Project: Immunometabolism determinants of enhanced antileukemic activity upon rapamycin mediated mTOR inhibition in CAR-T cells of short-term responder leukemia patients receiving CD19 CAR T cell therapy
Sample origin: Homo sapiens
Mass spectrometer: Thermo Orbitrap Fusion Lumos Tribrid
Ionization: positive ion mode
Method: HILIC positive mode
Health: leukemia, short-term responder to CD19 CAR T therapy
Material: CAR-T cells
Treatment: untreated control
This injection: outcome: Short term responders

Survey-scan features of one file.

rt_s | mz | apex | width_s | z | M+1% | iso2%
327 | 253.1910 | 1.3e5 | 8 | - | - | -
327 | 84.0444 | 1.3e5 | 3 | - | - | -
328 | 97.0760 | 6.7e5 | 4 | - | - | -
328 | 111.0552 | 6.4e5 | 18 | - | - | -
328 | 250.1048 | 2.0e5 | 6 | - | - | -
328 | 361.2738 | 1.6e5 | 26 | - | - | -
328 | 139.1229 | 8.4e5 | 4 | - | - | -
328 | 81.0447 | 7.3e5 | 7 | - | - | -
328 | 87.3998 | 2.1e5 | 13 | - | - | -
328 | 217.0146 | 1.9e5 | 23 | - | - | -
328 | 87.6239 | 1.2e5 | 11 | - | - | -
328 | 87.6253 | 1.1e5 | 8 | - | - | -
329 | 101.1073 | 5.5e5 | 84 | - | - | -
330 | 129.0658 | 5.8e5 | 13 | - | - | -
330 | 364.2614 | 2.5e5 | 9 | - | - | -
330 | 583.5084 | 2.4e5 | 17 | 1 | 58 | -
330 | 214.2530 | 1.8e5 | 50 | - | - | -
330 | 270.1449 | 1.5e5 | 26 | - | - | -
330 | 555.1767 | 1.2e5 | 14 | - | - | -
331 | 268.1041 | 4.8e5 | 19 | - | - | -
331 | 399.2508 | 2.5e5 | 64 | - | - | -
331 | 570.4584 | 1.3e5 | 4 | - | - | -
332 | 496.4206 | 1.3e5 | 18 | - | - | -
332 | 155.1066 | 1.1e5 | 14 | - | - | -
333 | 111.0552 | 7.8e5 | 5 | - | - | -
333 | 139.1229 | 6.8e5 | 3 | - | - | -
333 | 238.1919 | 1.1e5 | 8 | - | - | -
333 | 284.3314 | 1.1e5 | 15 | - | - | -
333 | 82.0525 | 1.1e5 | 28 | - | - | -
333 | 121.9661 | 1.3e6 | 3 | - | - | -
333 | 100.0757 | 6.7e5 | 14 | - | - | -
333 | 120.0808 | 2.3e5 | 26 | - | - | -
333 | 137.0515 | 1.9e5 | 6 | - | - | -
333 | 256.2636 | 1.3e5 | 72 | - | - | -
333 | 246.2427 | 1.2e5 | 6 | - | - | -
334 | 723.5147 | 1.8e5 | 15 | - | - | -
334 | 782.6045 | 1.5e5 | 21 | - | - | -
334 | 408.3688 | 1.2e5 | 10 | - | - | -
335 | 307.0073 | 1.5e5 | 4 | - | - | -
335 | 293.1751 | 1.3e5 | 14 | - | - | -
